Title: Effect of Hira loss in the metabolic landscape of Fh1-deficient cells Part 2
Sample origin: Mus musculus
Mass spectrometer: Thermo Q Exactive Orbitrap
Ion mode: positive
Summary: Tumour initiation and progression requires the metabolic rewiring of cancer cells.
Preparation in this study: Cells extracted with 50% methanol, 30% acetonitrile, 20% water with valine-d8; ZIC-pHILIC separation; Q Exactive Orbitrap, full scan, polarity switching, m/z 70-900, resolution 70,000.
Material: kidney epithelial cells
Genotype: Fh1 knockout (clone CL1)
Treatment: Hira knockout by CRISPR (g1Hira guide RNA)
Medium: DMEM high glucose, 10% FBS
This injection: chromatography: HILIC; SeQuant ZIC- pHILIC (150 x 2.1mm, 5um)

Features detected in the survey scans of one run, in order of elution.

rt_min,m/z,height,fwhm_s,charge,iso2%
12.39,618.449,8.6e5,37,-,-
12.39,720.221,2.4e5,14,-,-
12.39,839.193,2.4e5,9,-,-
12.39,720.364,2.0e5,25,-,-
12.39,139.098,1.8e5,19,-,-
12.41,706.511,1.0e6,20,-,-
12.41,122.071,7.3e5,15,-,-
12.41,706.654,5.3e5,34,-,-
12.41,823.594,4.8e5,32,-,-
12.41,618.574,4.5e5,34,-,-
12.41,144.048,4.1e5,16,-,-
12.41,823.761,4.0e5,25,-,-
12.41,276.155,2.9e5,13,-,-
12.41,823.929,2.8e5,43,-,-
12.41,630.320,2.0e5,8,-,-
12.41,145.049,1.8e5,11,-,-
12.41,140.082,1.4e5,14,-,-
12.41,829.861,1.4e5,9,-,-
12.41,839.527,1.3e5,24,-,-
12.43,278.063,1.7e5,19,-,-
12.45,205.082,1.1e6,14,-,-
12.45,109.028,6.4e5,13,-,-
12.45,260.053,1.4e5,22,-,-
12.45,437.134,1.4e5,9,-,-
12.48,706.368,1.4e6,47,-,-
12.48,617.697,1.3e6,35,1,-
12.48,263.052,2.5e5,11,-,-
12.48,549.399,1.9e5,23,-,-
12.48,447.067,1.5e5,9,-,-
12.48,824.262,1.4e5,20,-,-
12.50,258.662,6.6e5,16,2,-
12.50,848.561,1.4e5,9,-,-
12.52,767.259,6.5e5,26,-,-
12.52,260.197,4.0e5,11,-,-
12.52,823.426,3.9e5,34,-,-
12.52,460.824,2.1e5,23,-,-
12.52,619.822,1.7e5,9,2,-
12.52,779.336,1.3e5,6,-,-
12.54,438.842,8.8e5,34,-,-
12.54,142.948,3.6e5,20,-,-
12.54,192.987,1.3e5,9,-,-
12.54,240.925,1.3e5,16,-,-
12.56,330.073,3.2e5,15,-,-
12.56,358.876,1.9e5,20,-,-
12.56,708.510,1.3e5,10,-,-
12.58,767.490,2.7e5,19,-,-
12.60,243.026,1.2e6,18,-,-
12.60,261.037,7.2e5,10,-,-
12.60,283.019,6.5e5,18,-,-
12.60,134.045,2.4e5,10,-,-
12.62,171.005,4.2e5,13,-,-
12.62,213.048,2.1e5,9,-,-
12.62,313.029,1.3e5,6,-,-
12.64,829.694,1.7e5,25,-,-
12.64,125.000,1.3e5,14,-,-
12.66,831.613,2.7e5,62,-,-
12.66,706.984,1.5e5,5,-,-
12.69,313.111,1.1e6,13,1,-
12.69,831.447,7.2e5,11,-,-
12.69,831.531,4.5e5,15,-,-
12.69,620.072,2.3e5,15,-,-
12.69,291.047,1.3e5,8,-,-
12.71,831.363,1.1e6,35,-,-
12.71,581.252,6.0e5,9,-,-
12.71,767.104,5.2e5,26,-,-
12.71,292.127,4.6e5,10,-,-
12.71,273.037,4.5e5,14,-,-
12.71,212.104,4.3e5,45,-,-
12.71,824.096,2.6e5,24,-,-
12.71,839.445,2.5e5,14,-,-
12.71,228.123,2.1e5,168,-,-
12.71,824.432,1.4e5,10,-,-
12.71,411.088,1.3e5,9,-,-
12.71,590.047,1.3e5,10,-,-
12.73,258.110,1.3e6,6,-,-
12.73,857.184,1.2e6,9,1,-
12.73,484.276,4.9e5,10,-,-
12.73,767.027,4.3e5,33,-,-
12.73,502.217,2.9e5,10,-,-
12.73,826.270,1.5e5,18,-,-
12.73,97.028,1.3e5,6,-,-
12.75,246.108,1.1e6,11,-,-
12.75,567.062,7.3e5,10,1,-
12.75,705.796,7.1e5,37,-,-
12.75,243.109,4.4e5,9,-,-
12.75,830.695,4.4e5,19,-,-
12.75,767.568,2.6e5,24,-,-
12.75,790.802,2.4e5,31,-,-
12.75,879.168,2.4e5,10,-,-
12.75,212.181,2.3e5,20,-,-
12.75,212.065,2.1e5,10,-,-
12.75,245.124,1.6e5,8,-,-
12.75,621.444,1.3e5,16,-,-
12.77,830.779,6.6e5,27,-,-
12.77,665.039,5.5e5,13,-,-
12.77,710.078,2.8e5,25,-,-
12.77,829.780,2.7e5,11,-,-
12.77,809.010,2.6e5,8,-,-
12.77,502.986,2.0e5,11,-,-
12.77,189.135,1.8e5,16,-,-
12.77,105.074,1.8e5,63,-,-
12.77,224.128,1.4e5,207,-,-
12.77,279.064,1.4e5,5,-,-
12.79,589.044,8.5e5,13,-,-
12.79,709.934,2.6e5,24,-,-
12.79,828.423,1.6e5,14,-,-
12.79,790.649,1.5e5,9,-,-
12.81,830.862,1.0e6,48,-,-
12.81,186.016,5.2e5,9,-,-
12.81,706.798,3.1e5,23,-,-
12.81,397.165,1.8e5,18,-,-
12.81,305.159,1.4e5,302,-,-
12.81,142.948,1.4e5,5,-,-
12.81,222.170,1.4e5,59,-,-
12.81,823.261,1.3e5,34,-,-
12.85,328.595,1.8e5,6,-,-
12.87,206.152,7.9e5,11,-,-
12.87,427.095,7.4e5,9,1,-
12.87,364.065,4.7e5,11,-,-
12.87,288.253,3.6e5,177,-,-
12.87,177.051,3.5e5,9,-,-
12.87,654.185,3.4e5,10,1,-
12.87,134.045,3.4e5,10,-,-
12.87,710.221,2.8e5,8,-,-
12.87,828.253,1.5e5,11,-,-
12.87,172.097,1.4e5,177,-,-
12.87,827.358,1.3e5,31,-,-
12.89,767.181,5.9e5,26,-,-
12.89,767.334,5.6e5,15,-,-
12.89,605.979,4.0e5,11,-,-
12.89,240.142,3.1e5,319,-,-
12.89,725.925,3.1e5,26,-,-
12.89,619.947,1.8e5,26,-,-
12.92,176.037,6.1e5,9,-,-
12.92,627.947,3.2e5,16,-,-
12.92,766.951,2.8e5,6,-,-
12.92,709.791,2.7e5,30,-,-
12.92,719.090,2.0e5,24,-,-
12.94,525.029,6.2e5,15,-,-
12.94,313.175,2.1e5,315,-,-
12.94,99.055,1.4e5,52,-,-
12.94,709.644,1.3e5,10,-,-
12.96,570.999,8.8e5,15,1,15
12.96,529.970,7.1e5,11,1,25
12.96,213.094,5.5e5,97,-,-
12.96,274.014,3.0e5,13,-,-
12.96,383.217,2.9e5,316,-,-
12.96,139.018,2.1e5,24,-,-
12.96,303.047,1.8e5,16,-,-
12.96,347.149,1.7e5,20,-,-
12.96,549.510,1.3e5,18,-,-
12.98,247.094,1.3e6,18,1,-
12.98,767.412,3.1e5,39,-,-
12.98,86.060,3.1e5,309,-,-
12.98,365.207,1.6e5,250,-,-
13.00,225.016,1.2e6,9,-,-
13.00,261.037,1.0e6,9,-,-
13.00,127.039,9.6e5,9,-,-
13.00,243.026,9.5e5,9,-,-
13.00,278.063,9.0e5,9,-,-
13.00,768.032,6.4e5,10,1,-
13.00,212.062,3.7e5,9,-,-
13.00,374.106,3.2e5,11,-,-
13.00,212.126,2.9e5,11,-,-
13.02,98.984,9.9e5,26,-,-
13.02,207.005,4.6e5,9,-,-
13.02,521.066,2.7e5,6,-,-
13.02,790.013,2.0e5,9,-,-
13.02,243.072,1.9e5,6,-,-
13.02,212.179,1.9e5,71,-,-
13.02,374.155,1.8e5,8,-,-
13.02,295.093,1.4e5,6,-,-
13.04,744.082,1.4e6,10,1,-
13.04,442.147,7.3e5,9,1,-
13.04,283.019,5.1e5,11,-,-
13.04,372.545,4.6e5,8,-,-
13.04,277.103,3.1e5,8,-,-
13.06,175.144,8.8e5,11,-,-
13.12,335.090,2.4e5,9,-,-
13.12,305.098,2.2e5,6,-,-
13.12,360.140,1.5e5,8,-,-
13.15,529.986,9.8e5,28,1,-
13.19,212.081,2.5e5,71,-,-
13.21,404.025,7.4e5,11,-,-
13.23,254.161,1.4e5,14,-,-
13.25,340.081,2.0e5,8,-,-
13.25,252.054,1.6e5,6,-,-
13.25,342.202,1.4e5,30,-,-
13.27,857.669,3.6e5,5,-,-
13.27,716.558,1.9e5,9,-,-
13.27,710.973,1.5e5,13,-,-
13.29,830.694,1.3e5,8,-,-
13.31,260.020,1.2e6,9,-,-
13.31,98.984,6.8e5,5,-,-
13.31,449.126,5.1e5,9,1,-
13.31,745.034,3.3e5,8,-,-
13.31,202.017,2.9e5,9,-,-
13.31,716.473,1.4e5,10,-,-
13.31,711.137,1.3e5,9,-,-
13.34,188.115,6.8e5,9,-,-
